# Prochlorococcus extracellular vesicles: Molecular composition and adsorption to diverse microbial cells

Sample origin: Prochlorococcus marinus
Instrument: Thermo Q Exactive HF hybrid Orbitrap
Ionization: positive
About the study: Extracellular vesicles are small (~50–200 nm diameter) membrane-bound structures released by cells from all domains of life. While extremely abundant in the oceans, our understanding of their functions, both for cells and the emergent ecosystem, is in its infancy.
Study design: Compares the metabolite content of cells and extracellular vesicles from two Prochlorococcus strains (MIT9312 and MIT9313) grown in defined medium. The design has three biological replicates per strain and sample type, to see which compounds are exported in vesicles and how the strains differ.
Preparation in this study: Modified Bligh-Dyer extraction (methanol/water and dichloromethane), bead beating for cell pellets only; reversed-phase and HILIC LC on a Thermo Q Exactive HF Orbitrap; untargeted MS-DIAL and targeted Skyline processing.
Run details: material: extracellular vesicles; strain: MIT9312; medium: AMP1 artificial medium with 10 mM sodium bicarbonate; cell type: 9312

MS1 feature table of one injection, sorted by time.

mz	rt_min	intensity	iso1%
546.795	23.34	2.6e5	-
862.713	23.34	2.3e5	-
809.782	23.34	2.1e5	-
163.098	23.34	2.0e5	-
454.843	23.34	2.0e5	-
332.902	23.35	5.0e5	-
374.858	23.35	4.4e5	-
734.769	23.37	5.0e5	-
712.789	23.37	4.7e5	-
800.718	23.37	4.2e5	-
756.754	23.37	3.3e5	-
414.850	23.37	3.1e5	-
129.333	23.37	2.6e5	-
729.744	23.37	2.1e5	-
480.822	23.37	1.9e5	-
545.829	23.37	9.0e4	-
816.780	23.37	8.4e4	-
234.077	23.38	3.8e5	-
851.773	23.38	2.8e5	-
372.893	23.40	5.4e5	-
756.800	23.40	2.5e5	-
652.759	23.40	2.5e5	-
140.068	23.40	1.9e5	-
94.546	23.40	1.9e5	-
676.774	23.41	5.2e5	-
871.782	23.41	4.3e5	-
646.842	23.41	3.0e5	-
544.798	23.41	3.0e5	-
807.808	23.41	1.9e5	-
532.814	23.41	1.9e5	-
778.735	23.43	3.9e5	-
822.698	23.43	3.1e5	-
360.896	23.44	2.9e5	-
874.805	23.44	2.2e5	-
740.736	23.44	2.0e5	-
784.782	23.44	9.5e4	-
566.806	23.46	4.9e5	-
798.790	23.46	3.4e5	-
789.775	23.46	2.9e5	-
849.800	23.46	1.1e5	-
875.730	23.46	1.0e5	-
818.751	23.47	4.2e5	-
579.866	23.47	2.2e5	-
334.898	23.47	1.0e5	-
767.791	23.49	2.6e5	-
842.758	23.49	1.4e5	-
692.827	23.49	1.3e5	-
151.098	23.50	2.0e5	-
703.818	23.52	2.6e5	-
756.722	23.52	2.4e5	-
685.782	23.52	1.3e5	-
840.782	23.53	4.3e5	-
879.720	23.53	3.6e5	-
687.755	23.53	3.4e5	-
189.025	23.53	2.5e5	-
734.818	23.55	4.7e5	-
650.762	23.55	3.2e5	-
873.756	23.55	2.0e5	-
292.919	23.55	1.6e5	-
86.061	23.55	1.1e5	-
745.809	23.56	4.2e5	-
128.576	23.56	4.1e5	-
129.333	23.56	3.5e5	-
851.773	23.56	2.9e5	-
623.781	23.56	2.6e5	-
847.251	23.56	2.3e5	-
792.796	23.56	2.3e5	-
102.034	23.56	2.2e5	-
696.773	23.56	1.0e5	-
568.842	23.58	1.2e5	-
880.751	23.61	2.9e5	-
626.291	23.61	2.3e5	-
652.760	23.61	2.2e5	-
606.294	23.61	1.8e5	-
355.929	23.62	4.5e5	-
492.852	23.62	4.2e5	-
834.785	23.62	3.4e5	-
598.816	23.62	3.0e5	-
129.031	23.62	2.8e5	-
95.044	23.62	2.5e5	-
128.877	23.62	2.3e5	-
794.266	23.62	1.3e5	-
249.965	23.64	2.5e5	-
210.976	23.64	2.4e5	-
708.313	23.64	2.4e5	-
94.546	23.64	1.1e5	-
86.072	23.64	9.9e4	-
628.779	23.65	3.4e5	-
752.278	23.65	2.3e5	-
678.816	23.67	4.1e5	-
102.975	23.67	3.7e5	-
510.889	23.67	3.5e5	-
781.803	23.67	3.0e5	-
682.798	23.67	2.9e5	-
784.781	23.67	2.1e5	-
864.823	23.67	1.9e5	-
750.805	23.67	1.3e5	-
744.797	23.67	1.1e5	-
754.750	23.67	9.6e4	-
254.932	23.68	5.7e5	-
818.800	23.68	5.3e5	-
616.815	23.68	3.8e5	-
849.724	23.68	2.9e5	-
356.913	23.70	3.2e5	-
845.277	23.70	3.2e5	-
782.737	23.70	3.2e5	-
576.834	23.70	2.9e5	-
293.955	23.70	2.8e5	-
896.788	23.71	3.8e5	-
840.734	23.71	2.9e5	-
796.242	23.71	1.4e5	-
889.242	23.71	1.1e5	-
747.787	23.71	1.0e5	-
860.791	23.72	5.4e5	-
209.942	23.72	4.5e5	-
583.810	23.72	4.1e5	-
572.808	23.72	3.4e5	-
809.782	23.72	3.2e5	-
750.304	23.72	2.9e5	-
806.764	23.72	2.6e5	-
836.259	23.72	2.5e5	-
721.278	23.72	1.5e5	-
814.778	23.72	1.3e5	-
166.097	23.72	1.1e5	-
783.778	23.74	5.0e5	-
876.277	23.74	3.5e5	-
882.772	23.74	3.2e5	-
224.001	23.74	2.9e5	-
554.851	23.74	2.8e5	-
780.761	23.74	1.2e5	-
448.849	23.75	5.4e5	-
707.763	23.75	2.7e5	-
772.286	23.75	2.6e5	-
700.834	23.75	2.5e5	-
844.306	23.75	1.4e5	-
891.211	23.75	1.3e5	-
212.033	23.75	1.3e5	-
807.810	23.75	1.1e5	-
203.955	23.75	1.1e5	-
787.800	23.77	5.4e5	-
510.851	23.77	4.2e5	-
623.829	23.77	4.1e5	-
581.838	23.77	3.4e5	-
741.287	23.77	3.1e5	-
805.259	23.77	3.1e5	-
315.937	23.77	3.1e5	-
740.739	23.77	3.0e5	-
860.213	23.77	2.5e5	-
862.718	23.77	1.1e5	-
532.870	23.78	4.3e5	-
726.762	23.78	3.7e5	-
626.292	23.78	3.6e5	-
856.267	23.78	3.1e5	85
719.305	23.78	2.3e5	-
633.349	23.78	2.2e5	-
820.820	23.78	1.2e5	-
675.341	23.80	4.3e5	-
728.823	23.80	3.6e5	-
828.743	23.80	2.9e5	-
783.277	23.80	2.0e5	-
100.051	23.80	1.5e5	-
561.828	23.80	1.1e5	-
829.791	23.81	5.0e5	-
759.823	23.81	4.9e5	-
594.870	23.81	3.6e5	-
748.832	23.81	3.3e5	-
660.817	23.81	2.5e5	-
422.885	23.81	1.4e5	-
827.240	23.83	4.9e5	-
761.295	23.83	3.4e5	133
337.945	23.83	3.2e5	-
825.268	23.83	2.9e5	-
634.772	23.83	2.9e5	-
697.823	23.83	2.7e5	-
603.819	23.84	3.9e5	-
382.890	23.84	3.9e5	-
847.249	23.84	3.4e5	-
606.295	23.84	3.0e5	-
444.905	23.86	4.2e5	-
739.313	23.86	3.6e5	-
876.777	23.86	2.9e5	-
722.816	23.86	1.4e5	-
838.230	23.87	4.9e5	-
712.259	23.87	4.3e5	-
818.799	23.89	5.2e5	-
360.923	23.89	4.8e5	-
466.844	23.89	3.8e5	-
664.350	23.89	3.5e5	-
813.730	23.89	3.1e5	-
102.067	23.89	2.3e5	-
806.728	23.90	5.8e5	-
803.286	23.90	4.3e5	-
712.788	23.90	2.8e5	-
414.850	23.90	1.4e5	-
127.087	23.90	1.4e5	-
360.877	23.90	1.2e5	-
880.752	23.90	1.1e5	-
316.907	23.92	4.3e5	-
781.304	23.92	4.2e5	-
783.277	23.92	2.6e5	-
306.889	23.92	2.3e5	-
122.006	23.92	2.2e5	-
106.040	23.92	1.5e5	-
792.796	23.92	1.4e5	-
528.852	23.92	1.3e5	-
277.098	23.92	1.2e5	-
834.286	23.93	5.0e5	-
82.027	23.93	3.7e5	-
189.025	23.93	3.3e5	-
132.003	23.93	1.3e5	-
740.816	23.95	5.5e5	-
879.721	23.95	5.1e5	-
766.745	23.95	4.3e5	-
792.296	23.95	3.5e5	-
796.241	23.95	2.6e5	-
152.082	23.95	2.6e5	-
784.817	23.95	2.3e5	-
292.876	23.95	1.5e5	-
889.241	23.95	1.2e5	-
426.906	23.95	1.2e5	-
761.796	23.96	5.2e5	-
699.769	23.96	5.0e5	-
728.322	23.96	4.9e5	-
899.731	23.96	4.9e5	-
814.277	23.96	3.7e5	-
887.267	23.96	3.4e5	-
364.906	23.96	3.1e5	-
123.053	23.96	2.9e5	-
867.259	23.96	2.8e5	-
460.859	23.96	2.7e5	-
847.751	23.96	1.3e5	-
628.779	23.96	1.3e5	-
568.843	23.96	1.2e5	-
142.967	23.98	5.7e5	-
888.743	23.98	5.3e5	-
706.340	23.98	4.9e5	-
638.798	23.98	4.7e5	-
210.943	23.98	4.6e5	-
532.833	23.98	4.5e5	-
678.852	23.98	3.6e5	-
679.275	23.98	3.4e5	-
785.247	23.98	3.2e5	-
462.878	23.98	2.8e5	-
686.832	23.98	2.8e5	-
782.739	23.98	2.1e5	-
828.743	23.98	1.5e5	-
130.969	23.98	1.3e5	-
710.286	23.98	1.3e5	-
421.901	23.99	4.7e5	-
122.547	23.99	3.7e5	-
213.939	23.99	2.9e5	-
849.222	23.99	2.9e5	-
250.949	23.99	2.7e5	-
878.250	23.99	2.5e5	-
741.286	24.01	1.4e5	-
601.847	24.02	4.6e5	-
249.965	24.02	2.8e5	-
626.290	24.02	1.1e5	-
701.266	24.02	1.1e5	-
780.836	24.04	5.5e5	-
748.332	24.04	5.4e5	-
590.856	24.04	4.2e5	-
708.313	24.04	2.7e5	-
886.806	24.04	2.1e5	-
703.817	24.04	1.3e5	-
732.260	24.04	1.2e5	-
532.870	24.05	4.8e5	-
743.760	24.05	4.4e5	-
422.871	24.05	3.0e5	-
752.277	24.05	2.7e5	-
612.838	24.07	3.7e5	-
638.834	24.07	3.2e5	-
659.277	24.07	2.5e5	-
276.940	24.08	4.0e5	-
796.239	24.08	2.6e5	-
623.829	24.10	4.7e5	-
865.785	24.10	4.7e5	-
510.888	24.10	3.9e5	-
686.331	24.10	3.3e5	-
647.782	24.10	3.0e5	-
843.746	24.10	2.9e5	-
790.762	24.10	2.8e5	-
822.698	24.10	1.9e5	-
531.832	24.11	5.3e5	-
812.744	24.11	4.3e5	-
616.852	24.11	4.0e5	-
856.268	24.11	2.1e5	-
737.781	24.13	3.2e5	-
576.834	24.13	3.0e5	-
800.719	24.13	2.8e5	-
719.304	24.13	2.7e5	-
706.840	24.13	2.6e5	-
761.295	24.13	2.6e5	-
660.782	24.14	5.5e5	-
251.944	24.14	5.3e5	-
448.888	24.14	4.2e5	-
139.018	24.14	2.5e5	-
170.983	24.16	5.0e5	-
316.921	24.16	3.9e5	-
645.811	24.17	5.8e5	-
862.283	24.17	4.2e5	-
359.896	24.17	3.6e5	-
898.696	24.17	3.6e5	-
712.789	24.17	2.6e5	-
315.906	24.19	5.2e5	-
280.923	24.19	4.4e5	-
122.547	24.19	3.4e5	-
492.851	24.19	3.4e5	-
277.098	24.19	3.0e5	-
728.822	24.19	2.4e5	-
852.763	24.20	5.6e5	-
896.726	24.20	4.6e5	-
355.898	24.20	2.8e5	-
695.790	24.20	2.8e5	-
781.804	24.20	2.6e5	-
128.877	24.20	2.4e5	-
750.304	24.20	1.8e5	-
196.941	24.22	4.6e5	-
129.030	24.22	3.5e5	-
748.832	24.22	2.7e5	-
224.002	24.23	4.0e5	-
799.781	24.23	3.9e5	-
422.885	24.23	2.5e5	-
715.799	24.25	3.9e5	-
803.726	24.26	4.3e5	-
867.697	24.26	3.4e5	-
317.916	24.28	4.4e5	-
759.763	24.28	3.3e5	-
832.813	24.28	3.0e5	-
145.980	24.28	2.4e5	-
666.761	24.29	4.3e5	-
292.920	24.29	2.5e5	-
717.772	24.31	4.3e5	-
820.291	24.31	4.3e5	-
863.754	24.31	4.2e5	-
878.690	24.31	4.0e5	-
610.804	24.31	3.8e5	-
853.701	24.31	3.5e5	-
761.734	24.32	5.5e5	-
809.300	24.32	5.0e5	-
851.291	24.32	3.9e5	-
224.005	24.32	3.5e5	-
662.815	24.32	3.1e5	-
651.825	24.32	3.1e5	-
293.955	24.32	2.7e5	-
603.819	24.32	2.5e5	-
823.736	24.34	5.6e5	-
693.816	24.34	5.2e5	-
883.762	24.34	5.0e5	-
821.765	24.34	4.9e5	-
672.803	24.34	4.6e5	-
386.887	24.34	4.6e5	-
706.780	24.34	4.6e5	-
128.576	24.34	4.5e5	-
757.789	24.34	4.4e5	-
825.707	24.34	4.4e5	-
575.293	24.34	4.2e5	-
671.834	24.34	4.2e5	-
129.332	24.34	4.1e5	-
739.742	24.34	4.1e5	-
838.716	24.34	3.8e5	-
700.798	24.34	3.7e5	-
849.758	24.34	3.2e5	-
893.282	24.34	3.2e5	-
861.736	24.34	2.3e5	-
90.977	24.35	5.3e5	-
743.794	24.35	4.8e5	-
610.775	24.35	4.3e5	-
860.698	24.35	4.2e5	-
799.780	24.35	3.9e5	-
796.773	24.35	3.7e5	-
640.834	24.35	2.9e5	-
801.753	24.37	3.7e5	-
767.309	24.37	3.3e5	107
727.731	24.38	4.6e5	-
721.812	24.38	3.8e5	-
122.547	24.38	3.0e5	-
542.806	24.39	5.6e5	-
869.768	24.39	5.3e5	-
847.786	24.39	5.3e5	-
827.777	24.39	5.3e5	-
684.798	24.39	4.4e5	-
438.837	24.39	3.3e5	-
701.803	24.39	3.0e5	-
874.745	24.41	4.2e5	-
805.795	24.41	3.8e5	-
442.837	24.41	3.7e5	-
809.743	24.41	3.1e5	-
604.760	24.41	2.7e5	-
894.759	24.42	4.0e5	-
588.820	24.42	4.0e5	-
252.907	24.42	4.0e5	-
876.721	24.42	4.0e5	-
854.689	24.42	3.6e5	-
682.736	24.42	2.9e5	-
248.912	24.42	2.7e5	-
750.778	24.44	5.2e5	-
270.900	24.44	5.0e5	-
586.756	24.44	4.9e5	-
746.687	24.44	4.9e5	-
